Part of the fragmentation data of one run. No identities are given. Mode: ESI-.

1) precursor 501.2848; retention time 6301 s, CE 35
dominant [> 50 %]: 389.3312, 447.3529
major [15–50 %]: 483.1926
minor [4–15 %]: 179.1033, 429.1126

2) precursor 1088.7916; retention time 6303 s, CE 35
dominant [> 50 %]: 1043.8953
major [15–50 %]: 1042.6448, 759.3088
minor [4–15 %]: 758.4536, 671.6704, 713.8994, 1020.9487

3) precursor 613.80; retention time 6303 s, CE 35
dominant [> 50 %]: 567.3410, 570.2654
minor [4–15 %]: 541.1685, 514.9492

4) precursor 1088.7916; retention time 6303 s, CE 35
dominant [> 50 %]: 1043.9999, 1044.8416, 713.8653
major [15–50 %]: 759.3885, 758.6261, 712.3688

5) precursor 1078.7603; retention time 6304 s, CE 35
dominant [> 50 %]: 841.9496, 750.7612
major [15–50 %]: 373.0037, 1073.5669, 932.7245, 934.1967, 749.4996, 748.4960
minor [4–15 %]: 924.7750

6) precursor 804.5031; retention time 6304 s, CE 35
dominant [> 50 %]: 760.3597
major [15–50 %]: 759.3254, 778.2351
minor [4–15 %]: 775.8264, 731.8391, 791.5995, 788.1714

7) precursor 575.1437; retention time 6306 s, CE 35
dominant [> 50 %]: 531.0984
major [15–50 %]: 501.2316

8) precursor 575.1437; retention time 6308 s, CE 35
dominant [> 50 %]: 531.1698
major [15–50 %]: 532.1580
minor [4–15 %]: 501.2572, 502.2579

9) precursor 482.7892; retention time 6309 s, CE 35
dominant [> 50 %]: 336.7896
minor [4–15 %]: 190.9083

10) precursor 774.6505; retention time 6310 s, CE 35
dominant [> 50 %]: 628.5339
minor [4–15 %]: 627.8210, 684.5553, 336.8027, 626.6891

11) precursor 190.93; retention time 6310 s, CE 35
dominant [> 50 %]: 146.8981

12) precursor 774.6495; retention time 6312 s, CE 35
dominant [> 50 %]: 628.6257
major [15–50 %]: 482.7512
minor [4–15 %]: 684.5369, 627.6973, 336.8861, 700.6549

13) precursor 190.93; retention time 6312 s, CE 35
dominant [> 50 %]: 146.8213

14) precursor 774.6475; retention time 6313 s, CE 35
dominant [> 50 %]: 628.4661
minor [4–15 %]: 336.8896

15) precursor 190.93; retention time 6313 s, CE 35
dominant [> 50 %]: 146.8981

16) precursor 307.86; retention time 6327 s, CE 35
dominant [> 50 %]: 263.7784
minor [4–15 %]: 289.8605

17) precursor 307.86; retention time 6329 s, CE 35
dominant [> 50 %]: 263.7927
minor [4–15 %]: 289.8586

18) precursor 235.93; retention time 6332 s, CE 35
dominant [> 50 %]: 145.8449
minor [4–15 %]: 191.8228

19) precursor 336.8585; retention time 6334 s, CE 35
dominant [> 50 %]: 190.8253, 292.8487
minor [4–15 %]: 146.9234, 262.9113

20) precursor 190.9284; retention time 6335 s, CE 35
dominant [> 50 %]: 146.8373

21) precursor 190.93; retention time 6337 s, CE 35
dominant [> 50 %]: 146.8217

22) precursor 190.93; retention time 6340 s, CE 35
dominant [> 50 %]: 146.8531

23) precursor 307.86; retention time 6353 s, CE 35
dominant [> 50 %]: 263.9127
major [15–50 %]: 289.8722
minor [4–15 %]: 263.3102, 277.7772

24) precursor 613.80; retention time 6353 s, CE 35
dominant [> 50 %]: 569.5521
major [15–50 %]: 523.6437, 591.3448, 605.0438, 592.3393, 595.7320, 600.6248
minor [4–15 %]: 507.7054, 467.8174, 586.4354, 542.3245, 541.4337, 525.2842, 567.7296, 583.8590, 582.1378, 571.6681, 561.6190

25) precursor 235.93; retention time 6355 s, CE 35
dominant [> 50 %]: 145.9158

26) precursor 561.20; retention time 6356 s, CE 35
dominant [> 50 %]: 517.7851, 516.7548, 539.0358, 533.2613
major [15–50 %]: 543.6885, 524.9415, 470.8416, 542.7050, 551.7068, 524.0182, 474.9459, 487.9120, 539.8397, 486.8301, 515.7523, 531.8026, 530.8340, 427.0064

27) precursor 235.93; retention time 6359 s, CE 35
dominant [> 50 %]: 145.9043

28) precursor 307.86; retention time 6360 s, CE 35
dominant [> 50 %]: 263.8182
major [15–50 %]: 289.8253

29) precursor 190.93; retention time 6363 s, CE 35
dominant [> 50 %]: 146.8368

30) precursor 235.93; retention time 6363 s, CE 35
dominant [> 50 %]: 145.8987

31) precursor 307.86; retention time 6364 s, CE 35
dominant [> 50 %]: 263.8711
minor [4–15 %]: 289.9157, 262.0382, 217.8469

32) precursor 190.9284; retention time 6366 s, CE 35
dominant [> 50 %]: 146.8989

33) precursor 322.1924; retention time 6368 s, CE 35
dominant [> 50 %]: 306.2665, 277.9874, 291.8193, 307.3249, 222.2108
major [15–50 %]: 303.8241, 237.2027, 294.3591, 278.8349, 190.8728, 290.3022
minor [4–15 %]: 117.9501, 275.7135, 304.8806, 308.2674, 276.9295, 231.8232, 263.9753

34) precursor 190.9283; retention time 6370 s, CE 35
dominant [> 50 %]: 146.9133

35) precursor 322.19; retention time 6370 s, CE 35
dominant [> 50 %]: 306.3437, 303.8185, 307.3328, 294.2242, 222.2580
major [15–50 %]: 277.0399, 276.0436, 278.1754, 291.7836, 231.8515
minor [4–15 %]: 223.0262, 241.9761, 234.0275, 279.0846, 290.8178, 201.0788, 237.0657, 250.7227

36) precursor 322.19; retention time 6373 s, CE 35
dominant [> 50 %]: 307.3308, 291.8984, 278.0140
major [15–50 %]: 222.0145, 237.0157, 308.2427, 303.8206, 118.0308, 294.2081, 278.9509, 295.7963, 304.9056, 224.1255, 275.9167
minor [4–15 %]: 223.2485, 175.8986, 225.1022, 129.8365

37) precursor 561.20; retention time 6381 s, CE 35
dominant [> 50 %]: 517.7158
major [15–50 %]: 547.7484, 516.4965, 486.6948, 538.2031, 542.5355, 535.0352, 504.3748, 524.0406, 525.8834
minor [4–15 %]: 532.6008, 503.4428, 489.8171, 527.8776, 519.9276, 525.2075, 487.8284, 499.9273

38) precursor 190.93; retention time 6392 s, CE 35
dominant [> 50 %]: 146.8647

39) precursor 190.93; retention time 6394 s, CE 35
dominant [> 50 %]: 146.7767

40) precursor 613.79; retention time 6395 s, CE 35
dominant [> 50 %]: 584.2988, 553.3929, 605.3777, 595.6716, 541.6475, 569.5228
major [15–50 %]: 592.3713, 551.7716, 542.8549, 571.9750, 527.8084

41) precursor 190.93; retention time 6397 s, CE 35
dominant [> 50 %]: 146.8980

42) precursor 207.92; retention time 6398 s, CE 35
dominant [> 50 %]: 163.9244

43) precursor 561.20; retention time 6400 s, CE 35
dominant [> 50 %]: 538.4500
major [15–50 %]: 542.5889, 517.4510, 486.8137, 516.5278
minor [4–15 %]: 531.8655, 488.7130, 515.0568, 474.8274

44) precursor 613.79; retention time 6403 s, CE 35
dominant [> 50 %]: 591.4904, 568.2144
major [15–50 %]: 592.4197, 590.0535, 537.8019, 523.5935, 433.9036, 427.9733, 590.6747, 585.9755
minor [4–15 %]: 581.6468, 569.8622, 596.7582

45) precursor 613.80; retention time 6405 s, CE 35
dominant [> 50 %]: 570.1057, 594.6519, 467.4424
major [15–50 %]: 523.6317, 567.8877, 508.0369

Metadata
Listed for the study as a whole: food metagenome, blank sample
Acquired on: LTQ-FT (Thermo Fisher Scientific)
This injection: organism: food metagenome; food: Yogurt
Data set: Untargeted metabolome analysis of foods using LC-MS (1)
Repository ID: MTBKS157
